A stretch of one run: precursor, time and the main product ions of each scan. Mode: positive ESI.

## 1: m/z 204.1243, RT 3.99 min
mz_array = np.array([193.050, 188.070, 184.079, 162.089, 159.122, 159.086, 158.117, 151.117, 150.971, 147.043, 142.122, 133.104, 113.020, 86.096])
intensity_array = np.array([0.069, 0.078, 0.064, 0.070, 0.107, 0.062, 1.000, 0.072, 0.056, 0.061, 0.059, 0.099, 0.091, 0.692])

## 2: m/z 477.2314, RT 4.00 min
mz_array = np.array([477.230, 431.907, 354.999, 331.024, 320.041, 317.008, 314.954, 285.133, 279.771, 268.972, 220.051, 201.138, 176.914, 123.081])
intensity_array = np.array([1.000, 0.131, 0.152, 0.140, 0.140, 0.128, 0.125, 0.137, 0.131, 0.125, 0.143, 0.122, 0.134, 0.134])

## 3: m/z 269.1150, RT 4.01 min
mz_array = np.array([269.115, 251.112, 247.105, 238.097, 233.070, 225.102, 210.944, 198.956, 168.902, 163.955, 162.067, 161.067, 131.003, 120.083])
intensity_array = np.array([1.000, 0.073, 0.107, 0.110, 0.137, 0.130, 0.076, 0.070, 0.072, 0.078, 0.079, 0.088, 0.076, 0.069])

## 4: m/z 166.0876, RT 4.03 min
mz_array = np.array([166.091, 156.013, 149.079, 149.060, 143.995, 143.040, 142.040, 131.050, 125.986, 125.082, 121.083, 121.030, 120.083, 84.961])
intensity_array = np.array([0.136, 0.079, 0.063, 0.115, 0.062, 0.052, 0.053, 0.078, 0.126, 0.057, 0.105, 0.070, 1.000, 0.264])

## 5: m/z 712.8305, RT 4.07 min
mz_array = np.array([712.835, 505.229, 430.188, 418.194, 289.149, 283.141, 232.129, 231.100, 203.101, 199.071, 189.086, 175.109, 129.107, 86.099])
intensity_array = np.array([1.000, 0.161, 0.077, 0.105, 0.201, 0.092, 0.156, 0.119, 0.159, 0.076, 0.074, 0.414, 0.117, 0.075])

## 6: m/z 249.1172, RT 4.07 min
mz_array = np.array([249.117, 246.017, 245.103, 241.033, 233.071, 212.063, 208.036, 207.058, 196.976, 181.087, 177.005, 161.077, 139.080, 91.041])
intensity_array = np.array([1.000, 0.121, 0.111, 0.097, 0.193, 0.118, 0.081, 0.091, 0.107, 0.109, 0.123, 0.084, 0.086, 0.088])

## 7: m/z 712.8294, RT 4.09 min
mz_array = np.array([712.828, 617.772, 616.775, 560.912, 560.221, 289.144, 244.127, 217.084, 189.090, 185.089, 169.061, 140.111, 129.105, 120.081])
intensity_array = np.array([1.000, 0.098, 0.100, 0.098, 0.114, 0.118, 0.109, 0.118, 0.094, 0.102, 0.100, 0.094, 0.166, 0.166])

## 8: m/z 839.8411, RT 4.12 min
mz_array = np.array([839.841, 773.326, 732.278, 731.790, 685.284, 662.852, 551.220, 540.171, 448.167, 436.197, 401.174, 274.108, 217.088, 171.080])
intensity_array = np.array([1.000, 0.098, 0.088, 0.140, 0.098, 0.106, 0.089, 0.115, 0.091, 0.086, 0.121, 0.103, 0.110, 0.123])

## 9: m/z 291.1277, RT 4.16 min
mz_array = np.array([291.129, 269.115, 267.993, 260.107, 248.071, 247.099, 246.938, 216.089, 159.026, 148.057, 147.016, 145.013, 106.039, 86.099])
intensity_array = np.array([1.000, 0.271, 0.180, 0.264, 0.139, 0.163, 0.159, 0.136, 0.129, 0.159, 0.180, 0.136, 0.173, 0.132])

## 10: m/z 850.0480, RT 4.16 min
mz_array = np.array([850.058, 847.803, 809.052, 809.004, 807.998, 733.645, 705.120, 643.968, 551.002, 450.259, 445.362, 318.918, 216.961, 184.950])
intensity_array = np.array([0.122, 0.051, 0.055, 0.150, 1.000, 0.068, 0.046, 0.053, 0.048, 0.052, 0.046, 0.047, 0.062, 0.062])

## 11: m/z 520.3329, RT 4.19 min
mz_array = np.array([520.332, 505.315, 504.311, 503.307, 498.491, 283.179, 221.143, 178.118, 177.113, 134.093, 133.087, 131.071, 107.072, 89.061])
intensity_array = np.array([0.694, 0.057, 0.268, 1.000, 0.047, 0.040, 0.073, 0.047, 0.242, 0.036, 0.527, 0.047, 0.039, 0.452])

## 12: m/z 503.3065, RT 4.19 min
mz_array = np.array([503.303, 371.229, 327.190, 283.176, 265.167, 221.143, 178.120, 177.113, 175.098, 134.088, 133.086, 131.070, 89.061, 87.043])
intensity_array = np.array([0.682, 0.063, 0.045, 0.108, 0.181, 0.201, 0.054, 0.506, 0.069, 0.070, 0.976, 0.088, 1.000, 0.057])

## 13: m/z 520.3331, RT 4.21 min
mz_array = np.array([520.339, 507.993, 504.308, 503.307, 499.018, 414.144, 221.137, 178.117, 177.116, 136.122, 133.088, 132.104, 89.057, 87.046])
intensity_array = np.array([0.898, 0.122, 0.240, 1.000, 0.130, 0.110, 0.167, 0.110, 0.143, 0.106, 0.422, 0.136, 0.175, 0.130])

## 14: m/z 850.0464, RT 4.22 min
mz_array = np.array([850.037, 847.857, 810.010, 809.004, 808.884, 808.000, 675.971, 649.631, 487.302, 451.957, 359.950, 339.941, 181.033, 175.985])
intensity_array = np.array([0.192, 0.051, 0.079, 0.152, 0.054, 1.000, 0.065, 0.056, 0.055, 0.075, 0.074, 0.059, 0.068, 0.076])

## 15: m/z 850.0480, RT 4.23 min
mz_array = np.array([850.049, 848.317, 809.001, 807.999, 675.985, 584.593, 523.961, 508.176, 431.949, 405.416, 320.923, 247.935, 177.979, 173.988])
intensity_array = np.array([0.175, 0.074, 0.148, 1.000, 0.055, 0.066, 0.068, 0.054, 0.053, 0.072, 0.061, 0.076, 0.066, 0.058])

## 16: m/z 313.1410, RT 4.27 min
mz_array = np.array([313.141, 291.123, 269.075, 239.099, 238.059, 226.095, 225.091, 215.060, 193.968, 189.048, 182.955, 167.042, 149.061, 139.052])
intensity_array = np.array([1.000, 0.116, 0.043, 0.052, 0.057, 0.097, 0.049, 0.043, 0.047, 0.053, 0.057, 0.049, 0.047, 0.084])

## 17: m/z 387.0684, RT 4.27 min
mz_array = np.array([387.071, 371.230, 369.076, 309.010, 307.113, 303.079, 291.082, 282.024, 273.068, 268.046, 241.180, 231.179, 229.056, 225.147])
intensity_array = np.array([1.000, 0.090, 0.099, 0.128, 0.109, 0.091, 0.100, 0.084, 0.124, 0.112, 0.099, 0.087, 0.258, 0.087])

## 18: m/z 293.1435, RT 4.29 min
mz_array = np.array([293.144, 277.100, 271.130, 251.078, 249.120, 233.073, 218.095, 205.094, 189.044, 183.078, 161.068, 145.017, 139.053, 89.061])
intensity_array = np.array([1.000, 0.051, 0.105, 0.031, 0.033, 0.031, 0.023, 0.019, 0.049, 0.029, 0.025, 0.040, 0.021, 0.035])

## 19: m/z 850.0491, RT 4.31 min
mz_array = np.array([850.039, 809.010, 808.003, 683.130, 675.986, 563.971, 359.944, 319.933, 248.913, 228.911, 227.931, 212.915, 203.061, 175.992])
intensity_array = np.array([0.138, 0.208, 1.000, 0.057, 0.113, 0.066, 0.052, 0.052, 0.048, 0.059, 0.049, 0.062, 0.051, 0.103])

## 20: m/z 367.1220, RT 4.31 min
mz_array = np.array([367.121, 365.133, 345.100, 337.109, 324.126, 304.139, 273.035, 259.058, 247.028, 232.101, 216.031, 187.975, 153.995, 101.066])
intensity_array = np.array([1.000, 0.188, 0.095, 0.286, 0.116, 0.201, 0.116, 0.095, 0.088, 0.088, 0.098, 0.116, 0.090, 0.108])

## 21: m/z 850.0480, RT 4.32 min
mz_array = np.array([850.060, 809.025, 807.997, 767.997, 676.013, 675.973, 667.324, 655.972, 563.974, 431.943, 319.938, 290.039, 232.921, 231.093])
intensity_array = np.array([0.177, 0.077, 1.000, 0.077, 0.087, 0.153, 0.049, 0.045, 0.075, 0.068, 0.085, 0.047, 0.046, 0.050])

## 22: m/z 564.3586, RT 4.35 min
mz_array = np.array([564.357, 562.241, 548.326, 547.339, 527.005, 366.069, 337.103, 309.012, 283.174, 229.123, 177.112, 136.106, 133.089, 84.081])
intensity_array = np.array([1.000, 0.160, 0.207, 0.942, 0.247, 0.175, 0.247, 0.182, 0.167, 0.164, 0.167, 0.156, 0.364, 0.200])

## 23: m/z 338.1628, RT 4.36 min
mz_array = np.array([338.162, 336.653, 336.158, 335.658, 261.135, 177.117, 175.053, 164.079, 158.093, 155.074, 133.093, 100.050, 99.046, 89.062])
intensity_array = np.array([1.000, 0.014, 0.043, 0.010, 0.010, 0.016, 0.010, 0.015, 0.009, 0.011, 0.019, 0.013, 0.012, 0.026])

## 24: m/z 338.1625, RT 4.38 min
mz_array = np.array([338.163, 336.170, 319.217, 313.034, 286.043, 260.973, 226.058, 223.054, 220.038, 152.034, 149.010, 141.128, 133.085, 128.993])
intensity_array = np.array([1.000, 0.045, 0.032, 0.033, 0.029, 0.037, 0.030, 0.039, 0.032, 0.032, 0.032, 0.032, 0.054, 0.030])

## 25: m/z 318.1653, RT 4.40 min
mz_array = np.array([318.166, 316.660, 316.160, 315.154, 297.149, 273.122, 261.078, 249.073, 234.083, 229.100, 219.115, 136.927, 120.995, 120.049])
intensity_array = np.array([1.000, 0.040, 0.140, 0.022, 0.023, 0.029, 0.030, 0.019, 0.024, 0.030, 0.019, 0.021, 0.021, 0.026])

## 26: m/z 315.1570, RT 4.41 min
mz_array = np.array([315.155, 313.140, 293.141, 291.036, 251.081, 241.139, 233.071, 207.052, 189.043, 174.071, 152.167, 149.062, 145.018, 89.059])
intensity_array = np.array([1.000, 0.036, 0.139, 0.039, 0.109, 0.033, 0.126, 0.065, 0.122, 0.066, 0.035, 0.094, 0.080, 0.044])

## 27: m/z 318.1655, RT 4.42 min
mz_array = np.array([318.166, 316.158, 290.023, 252.087, 248.896, 246.981, 227.116, 226.068, 191.178, 185.062, 174.992, 133.100, 128.935, 111.045])
intensity_array = np.array([1.000, 0.092, 0.044, 0.044, 0.049, 0.056, 0.048, 0.051, 0.046, 0.044, 0.051, 0.045, 0.059, 0.045])

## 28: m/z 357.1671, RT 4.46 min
mz_array = np.array([357.167, 349.183, 347.167, 335.154, 233.069, 230.118, 207.056, 186.087, 183.080, 177.112, 139.052, 133.088, 111.046, 89.061])
intensity_array = np.array([1.000, 0.068, 0.027, 0.055, 0.038, 0.032, 0.035, 0.055, 0.032, 0.032, 0.039, 0.059, 0.030, 0.170])

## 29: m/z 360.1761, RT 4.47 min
mz_array = np.array([360.177, 358.671, 358.169, 357.674, 347.168, 336.163, 253.130, 239.047, 233.076, 231.124, 186.086, 177.105, 133.089, 89.060])
intensity_array = np.array([1.000, 0.025, 0.053, 0.033, 0.014, 0.013, 0.012, 0.012, 0.016, 0.014, 0.011, 0.011, 0.024, 0.013])

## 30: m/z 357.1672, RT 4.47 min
mz_array = np.array([357.168, 349.189, 335.653, 335.164, 313.140, 251.083, 240.178, 238.095, 233.071, 230.116, 177.109, 145.020, 133.090, 89.061])
intensity_array = np.array([1.000, 0.076, 0.063, 0.092, 0.054, 0.079, 0.047, 0.058, 0.071, 0.059, 0.064, 0.063, 0.122, 0.121])

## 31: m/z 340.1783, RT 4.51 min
mz_array = np.array([340.179, 338.671, 338.172, 338.117, 337.682, 259.033, 229.099, 228.981, 188.103, 180.070, 129.058, 89.061, 87.045, 78.047])
intensity_array = np.array([1.000, 0.053, 0.032, 0.019, 0.031, 0.017, 0.016, 0.017, 0.035, 0.016, 0.025, 0.034, 0.016, 0.017])

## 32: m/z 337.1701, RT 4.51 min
mz_array = np.array([337.169, 335.157, 315.154, 277.022, 262.122, 241.954, 218.101, 189.048, 188.103, 166.092, 145.019, 144.077, 133.089, 89.062])
intensity_array = np.array([1.000, 0.039, 0.042, 0.047, 0.060, 0.039, 0.048, 0.041, 0.044, 0.070, 0.083, 0.060, 0.106, 0.167])

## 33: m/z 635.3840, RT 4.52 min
mz_array = np.array([635.383, 620.012, 508.563, 484.006, 397.236, 356.109, 251.080, 223.145, 221.144, 178.116, 177.112, 135.105, 133.087, 89.061])
intensity_array = np.array([0.642, 0.094, 0.087, 0.117, 0.111, 0.132, 0.092, 0.083, 0.117, 0.122, 0.591, 0.098, 0.386, 1.000])

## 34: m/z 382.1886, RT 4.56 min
mz_array = np.array([382.189, 380.683, 380.182, 379.680, 371.191, 351.216, 347.165, 329.685, 177.111, 155.071, 133.085, 99.043, 89.061, 87.045])
intensity_array = np.array([1.000, 0.022, 0.044, 0.081, 0.014, 0.022, 0.013, 0.014, 0.016, 0.014, 0.028, 0.024, 0.078, 0.020])

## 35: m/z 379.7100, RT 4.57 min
mz_array = np.array([371.198, 351.205, 349.185, 340.204, 335.157, 252.125, 233.072, 230.114, 207.055, 188.105, 166.092, 133.089, 99.046, 89.060])
intensity_array = np.array([0.800, 0.262, 0.218, 0.195, 0.195, 0.208, 0.351, 0.434, 0.312, 0.182, 0.312, 0.262, 0.304, 1.000])

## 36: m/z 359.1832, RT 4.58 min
mz_array = np.array([359.183, 351.201, 337.170, 240.113, 232.133, 221.140, 189.043, 188.105, 177.113, 166.091, 144.079, 134.089, 133.088, 89.061])
intensity_array = np.array([1.000, 0.057, 0.054, 0.024, 0.035, 0.029, 0.031, 0.045, 0.040, 0.075, 0.067, 0.024, 0.103, 0.170])

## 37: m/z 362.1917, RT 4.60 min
mz_array = np.array([362.192, 360.180, 359.685, 351.199, 242.135, 233.067, 205.095, 195.129, 166.090, 144.080, 134.090, 133.086, 99.042, 89.061])
intensity_array = np.array([1.000, 0.079, 0.038, 0.015, 0.018, 0.014, 0.024, 0.015, 0.053, 0.019, 0.022, 0.028, 0.026, 0.075])

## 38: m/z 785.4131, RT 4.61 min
mz_array = np.array([785.413, 783.461, 782.466, 781.463, 766.444, 765.436, 764.435, 133.088, 89.060])
intensity_array = np.array([1.000, 0.006, 0.020, 0.047, 0.005, 0.013, 0.023, 0.011, 0.012])

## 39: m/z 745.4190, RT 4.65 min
mz_array = np.array([745.419, 743.477, 743.404, 742.470, 742.391, 741.471, 741.392, 725.443, 724.444, 177.114, 133.086, 89.059])
intensity_array = np.array([1.000, 0.006, 0.006, 0.018, 0.013, 0.013, 0.012, 0.010, 0.009, 0.008, 0.010, 0.013])

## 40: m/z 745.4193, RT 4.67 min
mz_array = np.array([745.418, 743.480, 743.406, 742.469, 742.394, 741.470, 741.393, 725.442, 724.454, 177.115, 133.087, 89.061])
intensity_array = np.array([1.000, 0.006, 0.006, 0.018, 0.015, 0.013, 0.007, 0.011, 0.009, 0.007, 0.014, 0.012])

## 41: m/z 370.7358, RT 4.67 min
mz_array = np.array([362.223, 221.135, 199.128, 188.101, 177.111, 166.090, 155.100, 144.080, 133.086, 124.082, 102.068, 90.066, 89.060, 80.057])
intensity_array = np.array([0.144, 0.162, 0.103, 0.058, 0.378, 0.200, 0.153, 0.130, 1.000, 0.101, 0.054, 0.062, 0.887, 0.095])

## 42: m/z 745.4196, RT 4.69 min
mz_array = np.array([745.418, 742.462, 742.398, 741.474, 741.376, 725.454, 528.952, 452.297, 415.138, 374.941, 371.247, 196.061, 175.106, 90.067])
intensity_array = np.array([1.000, 0.023, 0.071, 0.019, 0.041, 0.015, 0.010, 0.009, 0.009, 0.014, 0.016, 0.012, 0.009, 0.010])

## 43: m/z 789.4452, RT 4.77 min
mz_array = np.array([789.445, 787.476, 787.407, 786.487, 786.425, 785.482, 785.410, 776.125, 605.673, 522.914, 318.060, 241.073, 213.113, 133.085])
intensity_array = np.array([1.000, 0.010, 0.020, 0.018, 0.056, 0.019, 0.065, 0.010, 0.011, 0.011, 0.009, 0.012, 0.010, 0.011])

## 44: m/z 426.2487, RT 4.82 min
mz_array = np.array([417.241, 254.144, 251.081, 233.069, 232.133, 210.116, 207.052, 188.103, 177.112, 166.092, 145.017, 144.079, 133.086, 89.061])
intensity_array = np.array([0.375, 0.154, 0.094, 0.136, 0.159, 0.283, 0.108, 0.389, 0.359, 0.334, 0.161, 0.339, 0.762, 1.000])

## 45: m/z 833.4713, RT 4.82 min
mz_array = np.array([833.471, 831.528, 831.464, 830.519, 830.440, 829.517, 829.435, 813.496, 812.486, 495.835, 260.084, 177.114, 89.062])
intensity_array = np.array([1.000, 0.013, 0.011, 0.027, 0.026, 0.027, 0.026, 0.006, 0.007, 0.005, 0.006, 0.011, 0.019])

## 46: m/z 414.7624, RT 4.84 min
mz_array = np.array([243.153, 221.139, 210.116, 199.126, 188.102, 186.119, 177.114, 166.093, 144.077, 134.086, 133.088, 102.069, 89.061, 87.044])
intensity_array = np.array([0.272, 0.345, 0.194, 0.349, 0.145, 0.153, 0.552, 0.305, 0.311, 0.142, 0.889, 0.241, 1.000, 0.292])

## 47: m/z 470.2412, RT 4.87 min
mz_array = np.array([470.241, 468.238, 467.735, 467.234, 459.745, 459.251, 437.235, 318.161, 296.154, 274.144, 177.110, 144.078, 133.086, 89.061])
intensity_array = np.array([1.000, 0.046, 0.101, 0.187, 0.033, 0.061, 0.034, 0.027, 0.045, 0.041, 0.032, 0.035, 0.085, 0.133])

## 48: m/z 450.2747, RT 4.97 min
mz_array = np.array([448.724, 448.224, 447.882, 433.205, 243.155, 221.138, 199.125, 177.113, 155.100, 133.086, 124.082, 91.077, 89.060, 80.055])
intensity_array = np.array([0.117, 0.140, 0.109, 0.111, 0.119, 0.161, 0.203, 0.705, 0.215, 0.938, 0.310, 0.105, 1.000, 0.124])

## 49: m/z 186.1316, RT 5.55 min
mz_array = np.array([186.133, 181.125, 166.979, 164.117, 163.938, 163.116, 145.105, 127.097, 121.069, 119.043, 113.965, 89.045, 79.021, 75.028])
intensity_array = np.array([0.105, 0.138, 0.034, 0.049, 0.051, 1.000, 0.174, 0.169, 0.048, 0.041, 0.043, 0.027, 0.113, 0.108])

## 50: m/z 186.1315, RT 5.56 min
mz_array = np.array([186.135, 181.131, 164.116, 164.060, 163.117, 147.037, 145.105, 128.095, 127.095, 117.936, 99.064, 89.040, 77.006, 75.027])
intensity_array = np.array([0.077, 0.105, 0.064, 0.071, 1.000, 0.053, 0.271, 0.047, 0.235, 0.047, 0.047, 0.060, 0.051, 0.078])

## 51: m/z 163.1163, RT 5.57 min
mz_array = np.array([153.051, 151.053, 145.103, 137.096, 137.057, 131.946, 123.079, 117.049, 103.055, 103.041, 101.096, 98.015, 92.902, 89.063])
intensity_array = np.array([0.324, 0.500, 0.333, 0.250, 1.000, 0.370, 0.361, 0.324, 0.287, 0.269, 0.306, 0.481, 0.352, 0.454])

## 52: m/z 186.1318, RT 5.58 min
mz_array = np.array([186.132, 182.129, 181.123, 164.119, 163.117, 145.105, 143.995, 128.099, 127.095, 107.052, 99.063, 95.015, 84.962, 75.025])
intensity_array = np.array([0.097, 0.049, 0.133, 0.102, 1.000, 0.273, 0.044, 0.052, 0.213, 0.047, 0.090, 0.050, 0.072, 0.065])

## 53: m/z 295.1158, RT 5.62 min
mz_array = np.array([295.115, 293.140, 239.060, 233.096, 222.052, 214.946, 204.041, 203.039, 176.998, 173.009, 171.071, 141.131, 110.979, 97.101])
intensity_array = np.array([1.000, 0.079, 0.165, 0.082, 0.080, 0.059, 0.070, 0.070, 0.065, 0.082, 0.076, 0.068, 0.087, 0.082])

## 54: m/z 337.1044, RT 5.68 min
mz_array = np.array([337.108, 327.099, 307.042, 280.059, 265.029, 264.094, 255.095, 247.069, 206.033, 185.050, 149.095, 145.014, 105.073, 84.960])
intensity_array = np.array([1.000, 0.083, 0.090, 0.115, 0.083, 0.090, 0.088, 0.081, 0.081, 0.095, 0.088, 0.098, 0.081, 0.117])

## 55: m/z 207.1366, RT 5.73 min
mz_array = np.array([207.136, 191.130, 191.107, 178.017, 170.062, 166.981, 149.013, 143.958, 125.988, 120.978, 119.018, 116.985, 107.086, 105.069])
intensity_array = np.array([1.000, 0.066, 0.084, 0.080, 0.063, 0.054, 0.061, 0.082, 0.112, 0.065, 0.058, 0.058, 0.052, 0.047])

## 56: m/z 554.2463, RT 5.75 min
mz_array = np.array([554.245, 537.234, 536.232, 520.227, 518.225, 502.208, 501.214, 500.213, 498.196, 482.204, 248.028, 204.973, 148.004, 89.059])
intensity_array = np.array([1.000, 0.051, 0.137, 0.017, 0.125, 0.030, 0.057, 0.210, 0.016, 0.023, 0.021, 0.021, 0.027, 0.021])

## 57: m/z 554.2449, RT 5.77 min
mz_array = np.array([554.246, 538.279, 537.247, 536.235, 518.221, 503.214, 501.228, 500.213, 429.161, 246.013, 221.139, 205.975, 177.103, 133.086])
intensity_array = np.array([1.000, 0.073, 0.065, 0.112, 0.082, 0.029, 0.025, 0.168, 0.023, 0.019, 0.023, 0.022, 0.023, 0.031])

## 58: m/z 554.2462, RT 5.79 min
mz_array = np.array([554.245, 552.005, 536.305, 536.222, 519.227, 518.227, 501.219, 500.223, 422.164, 362.371, 361.056, 360.996, 323.300, 89.060])
intensity_array = np.array([1.000, 0.066, 0.065, 0.131, 0.069, 0.157, 0.091, 0.157, 0.074, 0.093, 0.070, 0.114, 0.065, 0.129])

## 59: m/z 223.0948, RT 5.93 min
mz_array = np.array([223.094, 219.019, 201.043, 201.009, 200.985, 182.996, 175.029, 167.880, 164.987, 164.966, 160.995, 141.957, 140.038, 139.008])
intensity_array = np.array([1.000, 0.129, 0.012, 0.056, 0.012, 0.103, 0.016, 0.014, 0.056, 0.014, 0.012, 0.016, 0.016, 0.016])

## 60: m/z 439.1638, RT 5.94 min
mz_array = np.array([439.163, 383.093, 364.989, 357.108, 293.085, 279.067, 276.082, 275.080, 257.068, 239.060, 202.012, 201.007, 182.997, 164.987])
intensity_array = np.array([1.000, 0.045, 0.052, 0.052, 0.044, 0.048, 0.055, 0.820, 0.240, 0.222, 0.039, 0.166, 0.311, 0.298])

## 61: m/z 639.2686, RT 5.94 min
mz_array = np.array([458.177, 457.176, 441.169, 440.167, 439.165, 275.081, 258.074, 257.071, 239.060, 219.016, 201.007, 182.997, 164.986, 89.062])
intensity_array = np.array([0.044, 0.255, 0.035, 0.195, 1.000, 0.408, 0.032, 0.311, 0.198, 0.055, 0.122, 0.135, 0.177, 0.027])

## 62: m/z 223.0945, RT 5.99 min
mz_array = np.array([223.096, 219.017, 207.036, 205.123, 200.977, 180.981, 176.005, 175.028, 151.021, 142.957, 137.976, 128.952, 113.969, 97.968])
intensity_array = np.array([1.000, 0.128, 0.247, 0.149, 0.149, 0.118, 0.128, 0.146, 0.156, 0.264, 0.128, 0.132, 0.115, 0.219])

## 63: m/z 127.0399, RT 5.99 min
mz_array = np.array([127.037, 115.030, 113.032, 110.975, 109.028, 105.020, 102.973, 99.044, 97.993, 97.028, 92.019, 90.950, 84.961, 81.033])
intensity_array = np.array([0.978, 0.540, 0.387, 0.292, 0.241, 0.263, 0.226, 0.416, 0.219, 0.277, 0.336, 0.255, 1.000, 0.219])

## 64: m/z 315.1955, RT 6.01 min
mz_array = np.array([315.195, 297.217, 269.002, 229.128, 225.034, 223.169, 201.994, 199.109, 157.100, 151.930, 149.067, 133.101, 121.107, 77.010])
intensity_array = np.array([1.000, 0.126, 0.122, 0.134, 0.105, 0.101, 0.103, 0.145, 0.115, 0.089, 0.103, 0.157, 0.096, 0.096])

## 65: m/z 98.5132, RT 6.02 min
mz_array = np.array([97.008, 96.914, 96.009, 88.024, 87.007, 78.000])
intensity_array = np.array([0.162, 0.162, 0.149, 0.170, 1.000, 0.137])

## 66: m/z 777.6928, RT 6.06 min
mz_array = np.array([777.698, 736.070, 732.691, 731.687, 693.987, 633.761, 604.784, 379.950, 350.975, 335.964, 323.968, 322.956, 223.055, 168.058])
intensity_array = np.array([0.435, 0.100, 0.112, 1.000, 0.172, 0.087, 0.173, 0.118, 0.156, 0.055, 0.175, 0.114, 0.055, 0.059])

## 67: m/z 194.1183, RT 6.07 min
mz_array = np.array([194.121, 166.138, 160.014, 156.013, 153.949, 151.955, 151.012, 136.051, 135.042, 135.013, 130.998, 111.930, 111.006, 89.062])
intensity_array = np.array([1.000, 0.150, 0.217, 0.166, 0.182, 0.194, 0.150, 0.154, 0.375, 0.166, 0.150, 0.138, 0.146, 0.138])

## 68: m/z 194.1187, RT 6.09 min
mz_array = np.array([194.120, 188.916, 162.044, 153.018, 151.947, 138.068, 137.056, 135.048, 131.038, 128.990, 123.117, 109.107, 98.988, 93.023])
intensity_array = np.array([1.000, 0.170, 0.148, 0.175, 0.175, 0.284, 0.175, 0.511, 0.170, 0.170, 0.166, 0.162, 0.197, 0.402])

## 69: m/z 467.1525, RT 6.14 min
mz_array = np.array([467.149, 452.177, 436.099, 385.128, 375.951, 364.054, 334.968, 301.008, 295.199, 291.118, 253.145, 248.127, 195.078, 114.953])
intensity_array = np.array([0.741, 0.127, 0.130, 0.127, 0.136, 0.123, 0.133, 0.165, 0.130, 1.000, 0.139, 0.123, 0.136, 0.133])

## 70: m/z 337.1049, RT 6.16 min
mz_array = np.array([337.107, 314.143, 258.973, 211.109, 207.027, 183.010, 163.079, 160.990, 142.958, 141.959, 132.965, 122.066, 100.991, 86.096])
intensity_array = np.array([1.000, 0.089, 0.094, 0.111, 0.089, 0.132, 0.089, 0.087, 0.087, 0.134, 0.092, 0.099, 0.101, 0.132])

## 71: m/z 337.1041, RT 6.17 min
mz_array = np.array([337.101, 308.888, 307.084, 269.093, 263.042, 243.139, 212.876, 212.097, 209.117, 193.008, 172.019, 167.913, 144.089, 83.068])
intensity_array = np.array([1.000, 0.173, 0.149, 0.141, 0.165, 0.153, 0.169, 0.161, 0.145, 0.161, 0.217, 0.165, 0.213, 0.149])

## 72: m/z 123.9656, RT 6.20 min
mz_array = np.array([113.961, 112.034, 105.934, 97.992, 97.030, 95.076, 90.945])
intensity_array = np.array([0.724, 0.937, 1.000, 0.319, 0.873, 0.277, 0.468])

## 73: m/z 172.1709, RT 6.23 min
mz_array = np.array([172.171, 165.962, 157.019, 154.126, 153.027, 150.017, 149.939, 148.017, 135.120, 131.952, 125.133, 103.037, 97.990, 84.961])
intensity_array = np.array([1.000, 0.081, 0.045, 0.038, 0.085, 0.063, 0.038, 0.065, 0.034, 0.067, 0.083, 0.085, 0.026, 0.049])

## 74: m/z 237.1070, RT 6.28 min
mz_array = np.array([237.109, 233.027, 219.220, 214.981, 181.084, 176.980, 169.038, 165.128, 147.004, 130.899, 123.995, 117.994, 113.926, 107.088])
intensity_array = np.array([1.000, 0.179, 0.138, 0.187, 0.232, 0.146, 0.150, 0.146, 0.150, 0.154, 0.187, 0.163, 0.163, 0.297])

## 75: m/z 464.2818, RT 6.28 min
mz_array = np.array([406.955, 350.112, 322.021, 321.103, 315.072, 295.061, 293.958, 291.144, 273.129, 251.128, 213.931, 189.124, 163.039, 136.121])
intensity_array = np.array([0.443, 0.691, 0.392, 0.505, 0.402, 0.392, 0.495, 0.392, 0.464, 1.000, 0.402, 0.392, 0.546, 0.381])

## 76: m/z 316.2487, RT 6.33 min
mz_array = np.array([316.247, 311.984, 309.122, 288.945, 257.171, 239.101, 227.871, 223.071, 197.030, 157.002, 149.058, 144.105, 86.978, 85.029])
intensity_array = np.array([1.000, 0.058, 0.095, 0.061, 0.131, 0.056, 0.067, 0.101, 0.055, 0.060, 0.165, 0.070, 0.067, 0.476])

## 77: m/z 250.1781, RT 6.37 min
mz_array = np.array([250.175, 239.067, 231.191, 220.993, 213.025, 196.876, 165.095, 151.120, 142.019, 135.006, 123.074, 115.956, 97.990, 82.037])
intensity_array = np.array([1.000, 0.121, 0.116, 0.106, 0.129, 0.087, 0.092, 0.124, 0.094, 0.094, 0.114, 0.092, 0.092, 0.094])

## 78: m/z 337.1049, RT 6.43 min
mz_array = np.array([337.106, 321.376, 319.186, 291.107, 277.145, 238.113, 212.834, 204.032, 199.029, 198.078, 183.034, 163.083, 99.116, 97.063])
intensity_array = np.array([1.000, 0.138, 0.184, 0.219, 0.150, 0.127, 0.118, 0.115, 0.208, 0.104, 0.141, 0.109, 0.144, 0.104])

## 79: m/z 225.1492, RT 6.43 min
mz_array = np.array([225.149, 219.157, 207.141, 203.061, 188.961, 175.150, 169.085, 160.051, 143.997, 142.989, 141.963, 141.915, 97.103, 77.018])
intensity_array = np.array([1.000, 0.134, 0.138, 0.175, 0.146, 0.138, 0.153, 0.142, 0.265, 0.160, 0.138, 0.138, 0.134, 0.179])

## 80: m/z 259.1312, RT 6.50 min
mz_array = np.array([259.133, 238.051, 237.046, 219.032, 200.984, 197.027, 194.971, 180.005, 175.954, 175.015, 157.016, 149.135, 143.001, 81.069])
intensity_array = np.array([1.000, 0.162, 0.199, 0.263, 0.132, 0.192, 0.158, 0.132, 0.143, 0.188, 0.199, 0.147, 0.143, 0.132])

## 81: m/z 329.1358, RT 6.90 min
mz_array = np.array([329.135, 311.228, 292.068, 277.869, 271.010, 247.080, 241.979, 229.038, 209.037, 203.800, 201.992, 175.030, 162.964, 88.077])
intensity_array = np.array([1.000, 0.220, 0.155, 0.155, 0.155, 0.139, 0.139, 0.143, 0.147, 0.139, 0.180, 0.163, 0.249, 0.159])

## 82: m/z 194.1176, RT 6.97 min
mz_array = np.array([194.117, 192.143, 183.075, 176.881, 166.090, 153.050, 138.068, 135.046, 131.002, 110.979, 100.971, 97.992, 96.089, 83.074])
intensity_array = np.array([1.000, 0.183, 0.196, 0.192, 0.165, 0.237, 0.165, 0.362, 0.219, 0.174, 0.170, 0.174, 0.188, 0.214])

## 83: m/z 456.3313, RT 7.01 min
mz_array = np.array([456.330, 332.917, 326.124, 277.212, 241.191, 231.983, 199.907, 173.091, 157.036, 137.095, 111.116, 95.086, 93.073, 85.030])
intensity_array = np.array([1.000, 0.069, 0.072, 0.097, 0.104, 0.067, 0.072, 0.079, 0.079, 0.077, 0.070, 0.086, 0.070, 0.077])

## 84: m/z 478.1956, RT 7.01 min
mz_array = np.array([478.194, 451.218, 450.210, 314.920, 304.118, 300.148, 297.128, 293.142, 288.145, 273.109, 250.175, 148.078, 136.083, 120.081])
intensity_array = np.array([1.000, 0.278, 0.247, 0.142, 0.226, 0.146, 0.160, 0.181, 0.153, 0.142, 0.215, 0.240, 0.153, 0.153])

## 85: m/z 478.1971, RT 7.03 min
mz_array = np.array([478.196, 475.917, 450.206, 396.843, 393.758, 371.177, 349.167, 318.315, 310.125, 304.119, 275.031, 245.106, 240.967, 210.114])
intensity_array = np.array([1.000, 0.166, 0.159, 0.139, 0.152, 0.156, 0.159, 0.159, 0.159, 0.169, 0.215, 0.156, 0.149, 0.152])

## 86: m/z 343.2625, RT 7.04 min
mz_array = np.array([343.262, 338.087, 313.206, 307.239, 262.194, 261.185, 229.073, 227.115, 193.157, 162.140, 146.083, 121.106, 85.030, 81.071])
intensity_array = np.array([1.000, 0.201, 0.196, 0.247, 0.196, 0.215, 0.210, 0.196, 0.192, 0.301, 0.196, 0.292, 0.215, 0.297])

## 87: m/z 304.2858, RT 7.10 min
mz_array = np.array([304.282, 288.981, 277.143, 240.077, 215.109, 214.968, 199.157, 173.009, 165.966, 142.970, 129.076, 119.038, 99.082, 97.032])
intensity_array = np.array([1.000, 0.068, 0.088, 0.123, 0.086, 0.066, 0.066, 0.068, 0.066, 0.080, 0.088, 0.068, 0.066, 0.099])

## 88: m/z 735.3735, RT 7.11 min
mz_array = np.array([569.304, 567.293, 512.226, 447.981, 437.008, 398.172, 307.192, 210.125, 209.121, 203.093, 184.078, 161.094, 135.082, 86.098])
intensity_array = np.array([0.247, 0.247, 0.149, 0.109, 0.143, 0.127, 0.106, 0.130, 1.000, 0.106, 0.172, 0.164, 0.624, 0.106])

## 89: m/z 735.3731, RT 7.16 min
mz_array = np.array([661.017, 568.304, 567.297, 446.944, 338.976, 264.267, 228.968, 210.129, 209.120, 184.080, 173.089, 159.073, 135.083, 107.050])
intensity_array = np.array([0.033, 0.119, 0.304, 0.038, 0.041, 0.032, 0.032, 0.049, 1.000, 0.037, 0.044, 0.039, 0.465, 0.052])

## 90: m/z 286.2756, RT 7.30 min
mz_array = np.array([286.274, 270.278, 269.267, 268.972, 268.264, 268.013, 250.182, 107.091, 105.041, 100.078, 99.988, 86.061])
intensity_array = np.array([1.000, 0.027, 0.237, 0.024, 0.989, 0.025, 0.021, 0.022, 0.023, 0.048, 0.023, 0.032])

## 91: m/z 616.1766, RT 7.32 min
mz_array = np.array([616.178, 614.177, 559.166, 558.169, 557.164, 515.935, 500.158, 499.153, 498.148, 497.142, 484.127, 483.125, 481.114, 470.119])
intensity_array = np.array([1.000, 0.073, 0.048, 0.202, 0.546, 0.029, 0.070, 0.242, 0.481, 0.170, 0.035, 0.093, 0.036, 0.031])

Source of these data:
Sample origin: Mus musculus
Mass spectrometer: maXis 4G
Material: peripheral blood plasma
Setting: germ-free
Extract: methanol
Dose: undiluted
Data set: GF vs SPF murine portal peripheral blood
